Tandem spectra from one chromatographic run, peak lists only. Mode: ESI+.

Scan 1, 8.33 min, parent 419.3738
M/Z	rel_int [%]
401.3431	31
384.3336	27
383.3295	91
367.3231	11
366.3229	55
365.3193	100
355.3356	16
271.2368	11
260.2421	10
257.1873	11
243.1768	15
239.1814	11
219.2045	18
211.1461	10
193.1933	13
175.1099	21
173.1307	16
157.1021	17
151.1476	11
145.1014	10
142.0850	10
142.0494	11

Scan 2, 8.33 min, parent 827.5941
M/Z	rel_int [%]
825.3857	2
816.0541	2
815.5089	2
751.4918	2
736.5197	5
735.5231	83
733.5823	4
732.5698	12
731.5694	42
730.5670	100
713.5322	2
709.7612	2
462.2802	2
287.1961	2
283.2642	2
277.7137	2
177.1091	2
171.1382	2
166.1330	2
133.0856	2
117.0924	3
113.1329	2

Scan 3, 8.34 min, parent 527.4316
M/Z	rel_int [%]
525.3649	12
525.2816	4
524.8617	20
524.3608	14
522.3652	6
521.8699	7
521.3649	20
520.3904	4
519.8901	23
519.3892	60
518.8888	100
510.3691	6
486.8401	4
392.7495	4
384.2352	5
295.6879	5
287.1725	3
265.1613	4
221.1400	5
177.1126	8
133.0863	12
102.0687	4

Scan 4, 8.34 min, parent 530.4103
M/Z	rel_int [%]
528.9017	14
528.4061	51
527.9045	100
527.4037	67
525.2838	6
522.3738	8
521.8668	19
521.3676	37
520.3948	9
519.8921	21
519.3906	51
518.8893	75
484.3660	15
395.2269	9
393.2502	7
384.2393	7
341.3420	6
333.1902	7
289.1608	5
188.0995	6
133.0858	24
102.0675	6

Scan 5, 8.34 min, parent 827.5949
M/Z	rel_int [%]
810.6251	2
736.5210	13
735.5218	100
734.1411	2
733.5780	3
732.5777	10
731.5703	54
730.5668	91
730.1172	2
713.5409	2
675.0475	2
625.4987	3
254.1491	2
250.9044	2
233.1808	2
177.1130	3
171.1026	2
140.1107	2
135.1227	3
130.9988	2
119.0490	2
117.0918	2

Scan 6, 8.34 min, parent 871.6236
M/Z	rel_int [%]
868.6628	2
860.4982	2
859.5079	2
855.5500	2
854.8291	2
780.5487	11
779.5479	71
777.5916	3
776.6043	12
775.5949	39
774.5923	100
774.3957	2
663.3959	2
623.9980	2
611.3538	3
536.3398	2
454.2915	2
418.3029	2
275.0925	2
159.1080	2
133.0856	5
117.0909	3

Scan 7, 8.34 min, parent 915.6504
M/Z	rel_int [%]
914.1162	3
913.6149	4
913.4514	3
912.6290	4
899.5911	3
898.5721	3
824.5756	19
823.5749	79
820.6207	16
819.6193	35
818.6191	100
790.0046	6
749.4084	3
677.9681	5
675.9777	4
433.9594	3
425.0227	3
321.9309	3
319.9348	3
172.1001	3
134.0910	3
133.0829	3

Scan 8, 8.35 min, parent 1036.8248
M/Z	rel_int [%]
1034.6604	66
1021.7545	55
1020.6172	50
911.6531	50
898.4723	42
882.5178	53
856.5622	50
780.5435	50
779.5675	100
733.5109	50
516.3624	50
457.2966	61
353.2124	53
326.9620	55
309.2786	47
309.1922	61
298.8449	55
227.1964	55
133.0858	50
123.1136	68
121.1056	53
115.0740	53

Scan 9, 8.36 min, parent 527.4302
M/Z	rel_int [%]
525.8694	10
525.3589	9
524.8602	18
524.3585	19
521.8661	9
521.3638	36
520.3962	6
519.8947	18
519.3925	65
518.8883	100
512.4111	8
511.4055	5
495.3916	5
494.3982	6
493.3869	12
394.2455	5
393.7523	7
393.2548	7
341.3018	6
339.2909	8
229.1410	18
133.0875	12

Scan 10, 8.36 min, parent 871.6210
M/Z	rel_int [%]
869.8220	3
869.4077	4
869.2239	3
859.5060	4
854.5443	3
780.5524	13
779.5488	81
776.6029	18
775.5940	48
774.5920	100
774.4711	3
757.5536	4
751.4969	4
735.5088	4
359.7666	3
283.2643	3
266.1641	3
233.0760	3
204.1277	3
199.1309	3
159.0955	3
115.1124	4

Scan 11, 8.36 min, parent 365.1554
M/Z	rel_int [%]
351.2983	96
243.1007	52
204.1788	81
177.1628	70
164.0766	100
151.1036	70
109.0968	81
91.0616	81

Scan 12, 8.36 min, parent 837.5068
M/Z	rel_int [%]
835.5945	12
825.5895	8
758.5639	8
757.5712	7
738.5252	10
737.5320	77
736.5267	60
735.5217	20
719.5160	12
718.5129	46
717.5118	100
673.5178	9
547.3218	7
519.4393	6
507.8414	7
453.3430	6
414.2507	6
375.2301	7
353.1453	7
239.0843	6
227.2009	9
188.1186	6

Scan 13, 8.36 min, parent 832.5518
M/Z	rel_int [%]
830.6541	4
829.6525	2
777.5806	2
738.5271	4
737.5294	11
736.5257	38
735.5215	100
732.5717	3
731.5723	7
730.5615	2
717.5156	7
708.4618	2
607.7756	2
502.8670	2
387.2619	2
365.1353	2
269.2511	2
239.0863	2
221.1332	2
213.1646	2
195.0614	2
103.0364	2

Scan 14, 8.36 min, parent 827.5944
M/Z	rel_int [%]
811.6507	6
810.5943	8
736.5292	10
735.5237	88
733.5746	7
732.5775	23
731.5720	58
730.5703	100
515.4053	6
497.8905	6
321.1036	6
299.2060	6
283.2610	7
216.1328	6
215.1277	10
211.0971	6
201.1560	6
177.1152	6
146.0967	7
141.1151	6
136.1039	5
133.0880	6

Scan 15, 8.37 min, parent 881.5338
M/Z	rel_int [%]
879.6043	30
878.6774	12
878.6171	11
878.5444	11
847.5615	11
801.5950	13
794.4425	22
793.3995	12
781.5488	54
780.5539	74
779.5463	22
763.5377	13
762.5391	44
761.5366	100
749.4051	14
673.4905	14
582.3925	15
449.3094	13
424.2321	11
283.1104	14
251.1608	10
227.2034	11

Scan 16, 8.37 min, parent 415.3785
M/Z	rel_int [%]
413.2755	100
400.3404	52
396.4475	38
381.3406	42
379.3362	63
271.2056	54
269.2349	38
185.1338	40
180.9191	37
175.1100	42
172.1132	38
147.0813	40
147.0282	40
143.0869	38
142.0756	37
133.1030	40
131.0840	48
121.0641	37
120.0883	42
107.0836	42
105.0688	38
95.0850	100

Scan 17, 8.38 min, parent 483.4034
M/Z	rel_int [%]
481.3633	6
481.2657	11
478.3428	10
477.8463	24
477.3425	42
476.3631	14
475.8655	19
475.3651	57
474.8630	100
466.3589	9
436.3611	8
434.8175	6
425.3715	5
377.8104	5
377.2105	6
340.7109	7
340.2095	10
298.1667	6
254.1412	6
177.1117	9
133.0870	7
102.0682	5

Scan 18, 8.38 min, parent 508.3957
M/Z	rel_int [%]
506.3946	26
505.8896	52
505.3913	59
499.8591	20
499.3543	79
498.3772	12
497.8750	19
497.3736	57
496.8724	100
483.8134	10
481.2652	9
467.3454	9
465.3334	9
362.7159	9
362.2245	12
340.3036	9
333.1785	11
329.1769	10
295.6881	9
221.1362	18
188.1023	9
133.0861	15

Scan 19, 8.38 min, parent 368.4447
M/Z	rel_int [%]
366.1404	100
351.1754	21
351.0562	21
339.9186	19
326.3478	20
287.2805	18
109.0989	24
91.0616	26

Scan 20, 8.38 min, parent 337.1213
M/Z	rel_int [%]
335.2866	65
335.1847	61
335.1225	100
321.3220	61
300.2008	68
300.1319	61
236.1426	81
223.0799	84
149.0966	77
134.0956	52

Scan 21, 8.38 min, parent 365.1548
M/Z	rel_int [%]
332.2139	100
263.8597	85
150.0278	96
121.0619	81
98.9826	77

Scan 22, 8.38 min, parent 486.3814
M/Z	rel_int [%]
484.8713	11
484.3791	21
483.8802	37
483.3741	71
481.2556	11
478.3409	11
477.8445	83
477.3425	100
475.8629	62
475.3630	82
474.8632	76
466.3505	11
421.2360	10
377.8015	12
351.7023	11
351.2038	11
349.2224	16
341.3423	11
340.2106	20
274.1735	12
221.1383	10
177.1084	23

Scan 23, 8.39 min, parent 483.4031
M/Z	rel_int [%]
481.3744	5
481.2945	5
481.2533	6
480.4224	4
478.3440	12
477.8432	23
477.3423	62
476.3651	6
475.8647	23
475.3623	35
474.8622	100
466.3532	5
441.3272	5
437.2419	5
351.2024	11
348.7208	11
340.2079	9
276.1537	4
243.1499	5
232.1317	6
177.1123	5
133.0855	10

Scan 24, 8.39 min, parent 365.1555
M/Z	rel_int [%]
351.3021	84
333.2148	100
322.2305	88
243.0968	68
210.0730	76
185.0229	84
180.0217	76
174.9969	80
163.0748	84
139.0397	96
96.0865	92

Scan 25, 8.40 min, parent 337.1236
M/Z	rel_int [%]
335.3448	23
322.3182	34
321.3143	32
304.3029	26
303.2992	100
266.2615	24
257.1596	21
241.2401	22
240.2283	32
226.2117	24
213.2054	21
198.1866	21
184.1073	24
172.0637	23
170.1634	27
163.1485	21
139.1499	23
128.1119	28
125.0982	23
123.1159	21
111.1183	23
97.0987	23

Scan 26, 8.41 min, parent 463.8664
M/Z	rel_int [%]
461.8723	16
461.3660	22
456.8303	12
456.3299	51
455.8295	78
455.3275	100
453.3498	34
452.8515	84
445.3456	14
444.8451	12
329.1899	25
327.7068	13
326.7027	12
318.6925	23
318.1925	22
283.2778	13
263.2723	12
254.1378	15
221.1370	25
188.0986	15
177.1113	14
133.0856	23

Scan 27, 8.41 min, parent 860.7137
M/Z	rel_int [%]
858.6452	64
858.5686	43
851.0323	33
844.6370	47
843.6326	92
830.4698	35
718.7946	31
637.4697	35
483.3718	32
479.1933	28
455.2406	33
419.1860	33
397.2436	47
341.3410	40
309.2169	32
254.9613	28
245.1404	33
236.2146	29
227.1991	100
177.1102	35
153.0897	28
133.0842	36

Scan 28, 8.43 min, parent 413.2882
M/Z	rel_int [%]
411.3452	71
411.3130	33
397.3824	24
396.3696	46
395.3654	100
328.3171	19
301.1386	78
255.2132	28
247.2393	18
242.9787	20
226.2178	26
216.2001	19
201.1702	19
149.1386	20
148.1248	19
147.1181	18
130.0767	18
125.1316	27
118.0836	17
107.0712	20
105.0728	20
95.0885	17

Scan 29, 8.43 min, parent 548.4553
M/Z	rel_int [%]
546.3797	13
542.8886	16
542.3917	30
540.9176	31
540.4130	100
539.9120	90
455.8272	11
444.3589	10
413.2557	11
327.7556	18
319.9861	12
301.2145	15
298.7406	19
272.1911	12
270.2224	15
250.1997	15
243.1740	15
231.1949	15
217.8198	11
173.1517	31
117.0905	14
115.1104	24

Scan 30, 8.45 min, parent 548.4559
M/Z	rel_int [%]
543.3931	16
542.8970	27
542.3942	30
541.4204	8
540.9202	40
540.4164	64
539.9150	100
424.3225	11
413.2657	12
359.2715	8
307.2424	8
289.2416	13
272.1950	12
270.2202	10
269.7188	18
261.2034	8
249.2047	9
233.1716	9
231.1952	19
173.1521	40
117.0916	11
115.1134	15

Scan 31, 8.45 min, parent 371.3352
M/Z	rel_int [%]
369.6574	7
369.4276	100
369.3846	7
369.2633	7
368.4241	86
260.1974	8
259.1946	9
217.9988	9
147.0643	30
130.0563	8
129.0547	26
111.1141	8
111.0442	9
102.0602	7
101.0582	10

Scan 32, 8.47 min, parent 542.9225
M/Z	rel_int [%]
541.4108	14
540.9149	44
540.4146	100
539.9143	54
464.3627	17
347.2780	13
299.2349	14
298.7365	23
291.2158	15
289.2381	27
270.2216	25
269.7159	19
261.2090	24
251.1986	15
243.1769	19
233.1729	34
231.1936	41
214.1538	18
173.1527	71
117.0904	13
116.1129	15
115.1120	39

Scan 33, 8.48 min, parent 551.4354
M/Z	rel_int [%]
549.9281	16
549.4317	43
548.9291	100
548.4270	87
543.3913	12
542.8922	44
542.3913	59
540.9161	29
540.4147	78
539.9136	82
301.2178	16
298.7407	18
272.1964	15
270.2209	15
269.7189	18
243.1762	22
233.1758	12
231.1954	30
214.1538	14
173.1530	66
117.0901	20
115.1115	33

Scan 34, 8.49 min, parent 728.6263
M/Z	rel_int [%]
725.5873	14
725.5105	13
712.5714	12
711.5565	69
570.1226	10
506.3865	10
446.2342	10
387.3755	10
341.3387	16
338.1063	25
337.1061	100
313.1977	13
309.1890	10
289.0051	10
265.1609	21
199.1506	9
171.1443	9
145.1060	10
134.0912	9
133.0878	17
123.0784	11
111.1162	15

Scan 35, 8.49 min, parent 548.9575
M/Z	rel_int [%]
543.3950	10
542.8898	24
542.3913	33
541.4203	6
540.9156	23
540.4153	59
539.9117	100
347.2808	6
327.7614	8
301.2182	10
298.7407	11
289.2376	10
272.1971	7
270.2221	8
269.7188	15
233.1741	8
231.1952	17
214.1562	7
175.1324	6
173.1532	36
117.0908	11
115.1125	14

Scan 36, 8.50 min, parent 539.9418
M/Z	rel_int [%]
405.3213	12
347.2794	13
327.7616	10
298.7405	23
291.2152	11
289.2383	25
272.1962	10
270.2204	9
269.7197	34
251.1857	13
243.1753	28
241.1991	18
233.1751	20
232.1981	11
231.1963	50
214.1557	20
185.1343	14
175.1334	20
174.1564	14
173.1538	100
117.0916	22
115.1115	49

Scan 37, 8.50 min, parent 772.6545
M/Z	rel_int [%]
770.5943	100
757.5886	29
756.6090	34
755.5868	95
639.4540	18
495.3343	17
435.3068	17
353.2219	18
345.2322	16
341.3423	16
337.1057	16
335.2284	16
307.2657	17
227.2009	66
227.1367	19
214.1557	17
183.0675	18
178.1089	19
177.1134	26
133.0855	28
121.1013	16
113.1309	16

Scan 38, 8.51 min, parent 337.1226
M/Z	rel_int [%]
335.2341	91
335.1305	74
322.3204	74
321.3639	91
321.3105	78
299.2956	100
263.1207	87
247.0398	83
240.2283	87
195.1785	65
179.1771	96
156.1776	96
113.1309	83

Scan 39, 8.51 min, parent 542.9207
M/Z	rel_int [%]
540.9196	29
540.4198	49
539.9119	49
463.3659	14
405.3247	11
330.2365	14
301.2141	14
291.2181	11
289.2389	11
272.1966	19
270.2232	20
269.7170	13
243.1765	29
233.1728	24
231.1954	27
214.1537	32
185.1350	12
175.1311	14
174.1573	17
173.1540	100
117.0906	18
115.1115	33

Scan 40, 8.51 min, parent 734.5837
M/Z	rel_int [%]
732.7310	25
732.5516	25
732.4803	72
731.5925	63
731.5159	36
731.4673	40
731.0206	24
730.5912	100
713.5586	28
676.4953	28
593.3194	33
577.3358	26
436.2380	27
426.2741	24
411.3184	24
327.1973	23
326.2078	23
293.1296	24
256.2423	23
251.1283	37
183.1132	23
115.0549	25

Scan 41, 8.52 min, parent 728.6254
M/Z	rel_int [%]
726.5056	14
725.5253	14
713.5594	18
712.5611	51
711.5634	100
459.2849	11
385.3708	20
384.2430	10
383.2455	10
341.3409	11
338.1064	10
337.1039	31
297.3075	10
265.1641	18
227.2029	12
221.1364	12
209.1232	9
178.1142	11
177.1121	12
175.0968	11
171.1375	9
133.0858	30

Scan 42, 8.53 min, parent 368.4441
M/Z	rel_int [%]
366.3780	15
366.1384	100
350.2931	18
335.3049	17
325.2068	17
265.1467	19
133.0939	19
123.0431	19

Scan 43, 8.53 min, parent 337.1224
M/Z	rel_int [%]
335.1338	100
223.1691	42
216.8848	42
169.1553	40
158.9653	36
107.9618	36
107.0836	38

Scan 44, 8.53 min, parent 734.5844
M/Z	rel_int [%]
732.5352	58
732.4754	44
731.5876	83
731.5192	77
730.5786	42
717.5375	44
593.3254	100
579.3381	44
577.3296	97
547.3221	41
450.2499	35
436.2394	50
398.2645	36
363.3127	38
329.2563	36
309.2310	36
303.2676	39
251.1567	38
243.1833	35
158.0616	42
146.1136	38
123.1137	38

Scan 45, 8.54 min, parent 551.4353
M/Z	rel_int [%]
549.9323	18
549.8986	13
549.4289	44
548.9270	97
548.4274	100
543.3911	15
542.8935	36
542.3899	61
541.4234	10
540.9166	26
540.4150	64
539.9116	89
301.2154	12
298.7383	14
272.1946	18
269.7188	15
243.1761	13
233.1745	15
231.1953	31
214.1556	16
173.1534	86
115.1109	28

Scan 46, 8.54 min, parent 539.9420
M/Z	rel_int [%]
425.3306	25
405.3190	21
327.7570	26
301.2188	26
298.7440	21
291.2147	31
289.2338	32
272.6975	24
272.1963	43
270.2195	26
269.7199	43
243.1760	60
234.1781	30
233.1718	33
232.1964	21
231.1925	47
214.1527	35
185.1330	21
173.1525	100
117.0909	22
115.1101	58
115.0734	21

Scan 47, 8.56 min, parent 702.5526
M/Z	rel_int [%]
700.5097	11
687.4922	14
668.4808	44
667.4762	47
512.4028	18
511.3995	14
498.4004	12
497.3847	18
425.2527	10
403.2215	11
402.2204	16
401.2177	75
384.2141	36
383.2060	100
365.1318	20
309.2778	10
245.1623	13
227.1278	50
214.1158	9
213.1116	24
171.1012	10
125.0960	11

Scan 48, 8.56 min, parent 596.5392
M/Z	rel_int [%]
594.4281	8
585.4196	6
580.4843	25
579.4836	100
545.5117	6
491.4270	7
386.3798	7
385.3718	9
341.3401	8
328.2058	6
327.2007	8
280.2633	6
256.2328	7
239.1470	7
221.1348	5
214.2140	5
203.1122	5
177.1111	10
133.0855	21
128.1520	5
125.8354	5
105.0321	5

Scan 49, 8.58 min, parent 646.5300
M/Z	rel_int [%]
644.4847	81
643.4695	64
614.4653	61
591.4723	86
589.3612	64
549.3895	61
498.3347	75
493.2835	61
421.8322	89
407.3605	67
337.1009	58
327.7718	61
304.8937	69
263.0628	58
255.2323	94
229.0374	64
227.2027	67
227.1278	67
213.1566	58
211.1522	64
184.8905	100
184.0804	75

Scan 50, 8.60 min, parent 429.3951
M/Z	rel_int [%]
427.3018	57
412.3610	62
411.3606	49
402.2205	42
324.3254	40
273.2560	40
244.1765	40
236.2484	40
233.1174	66
191.1743	40
177.1206	42
159.1104	49
147.0708	40
146.0776	45
137.1357	40
131.0805	43
117.0704	100
111.1163	40
109.1041	42
105.0687	40
95.0855	47
93.0666	38

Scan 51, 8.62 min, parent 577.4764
M/Z	rel_int [%]
574.4176	40
571.9131	38
571.4061	24
569.9314	42
569.8379	18
569.4361	41
568.9355	100
560.4985	25
559.4005	29
557.3935	84
439.2188	20
388.2801	18
332.2176	18
330.2420	18
270.2167	19
269.7222	30
257.1980	18
243.1740	18
233.1787	32
141.1136	18
117.0916	28
115.1114	33

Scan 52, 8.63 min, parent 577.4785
M/Z	rel_int [%]
575.9752	9
575.3886	9
572.4252	10
571.9187	18
571.4105	27
570.4302	10
569.9415	21
569.4349	78
568.9326	100
327.7609	10
301.7151	9
299.2578	9
273.1653	9
243.1734	12
233.1742	14
231.1941	23
214.1558	9
175.1354	10
173.1527	28
141.1146	10
117.0892	15
115.1128	14

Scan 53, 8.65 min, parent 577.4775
M/Z	rel_int [%]
575.4191	5
571.9139	12
571.4135	30
570.4408	4
569.9342	21
569.4335	75
568.9362	100
414.8288	6
405.3203	5
356.7818	5
327.7635	9
301.2218	4
298.7414	16
289.2368	6
269.7206	11
243.1777	6
233.1754	10
231.1960	13
175.1300	4
173.1534	27
117.0909	13
115.1114	16

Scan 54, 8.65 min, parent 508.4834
M/Z	rel_int [%]
493.4308	7
492.4337	38
491.4282	100
475.3275	6
463.3713	6
447.3984	10
401.3657	8
369.2238	16
341.3418	14
264.1926	6
240.1544	11
239.1491	29
226.9540	6
222.1248	7
221.1362	7
207.1025	9
177.1113	10
141.1656	6
139.1523	6
133.0848	12
131.1082	13
111.1183	6

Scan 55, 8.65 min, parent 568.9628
M/Z	rel_int [%]
566.4401	20
348.2792	22
347.2773	29
315.1824	18
299.7451	17
298.7404	31
289.2310	40
272.1970	21
270.7126	17
270.2216	50
269.7188	31
243.1756	19
241.1984	29
233.1764	37
232.1892	20
231.1942	49
185.1339	21
175.1312	36
173.1525	100
159.1340	18
117.0905	21
115.1099	42

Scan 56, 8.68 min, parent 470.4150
M/Z	rel_int [%]
468.4697	17
467.4534	29
467.3277	13
450.3682	21
445.3571	18
432.4330	18
424.3349	17
376.3626	35
375.3461	100
326.9876	17
323.2880	18
288.2554	18
278.2709	20
271.1992	18
270.2430	40
193.0316	18
175.0155	28
107.9680	17

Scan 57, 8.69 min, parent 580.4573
M/Z	rel_int [%]
578.9515	16
578.4494	47
577.9492	100
577.4479	98
572.4142	8
571.9130	16
571.4106	23
569.9378	23
569.4365	43
568.9335	48
327.7614	7
299.2406	7
298.7408	7
289.2369	8
272.1990	8
269.7207	13
233.1740	9
231.1949	15
175.1328	7
173.1535	32
117.0911	11
115.1116	19

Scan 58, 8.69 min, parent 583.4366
M/Z	rel_int [%]
581.9288	10
581.8401	3
581.4268	34
580.9303	65
580.4268	100
579.9268	82
579.4011	3
572.4141	11
571.9152	22
571.4146	10
430.2863	3
429.2842	4
301.2153	5
272.1954	5
243.1761	5
231.1932	5
214.1555	7
185.1366	5
173.1534	14
117.0924	4
116.1151	3
115.1121	8

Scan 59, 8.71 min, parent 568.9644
M/Z	rel_int [%]
552.5005	13
405.3191	18
356.7808	23
347.2870	13
328.2636	12
301.2191	14
298.7396	39
291.2177	13
289.2379	28
272.1967	18
270.2230	31
269.7196	39
243.1756	12
241.2013	16
233.1732	25
231.1960	52
214.1563	31
175.1324	14
174.1558	15
173.1545	100
117.0920	36
115.1119	40

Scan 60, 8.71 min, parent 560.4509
M/Z	rel_int [%]
558.8947	14
542.3846	12
465.3430	19
407.2984	24
349.2556	26
347.2412	13
337.1015	17
292.2216	14
291.2155	32
249.1600	14
233.1735	50
231.1955	26
231.1545	16
224.1622	14
211.1725	12
175.1321	46
174.1559	22
173.1525	100
159.1357	15
141.1138	27
117.0908	54
115.1148	15

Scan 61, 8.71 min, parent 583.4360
M/Z	rel_int [%]
581.9291	5
581.4308	20
580.9289	66
580.4265	100
579.9255	59
572.9144	4
572.4194	5
571.9146	21
571.4099	13
487.3274	5
359.2628	4
330.2371	3
301.7197	5
301.2162	3
272.6985	6
243.1753	8
241.1229	6
231.1961	6
214.1564	9
185.1325	6
173.1531	12
115.1118	6

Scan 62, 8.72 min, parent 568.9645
M/Z	rel_int [%]
566.4983	10
552.4984	19
356.7826	12
347.2767	14
327.7584	17
301.2173	10
299.2426	21
298.7433	23
289.2368	20
272.1960	13
270.2215	14
269.7191	48
243.1756	20
241.2002	14
233.1740	28
231.1959	39
214.1554	14
175.1327	18
174.1557	17
173.1539	100
117.0907	33
115.1112	45

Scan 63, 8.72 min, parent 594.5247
M/Z	rel_int [%]
592.4910	55
591.8999	13
591.4623	12
591.4302	13
577.4691	20
566.4641	12
441.2466	15
385.3632	13
323.2237	12
314.2403	14
302.2162	11
275.1655	12
241.1940	12
231.1928	16
228.2037	27
227.2015	100
185.1490	11
172.1403	19
171.1374	42
141.1198	12
117.0532	11
115.1099	11

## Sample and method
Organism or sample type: Homo sapiens
MS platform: maXis
Sample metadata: material: skin swab
Title: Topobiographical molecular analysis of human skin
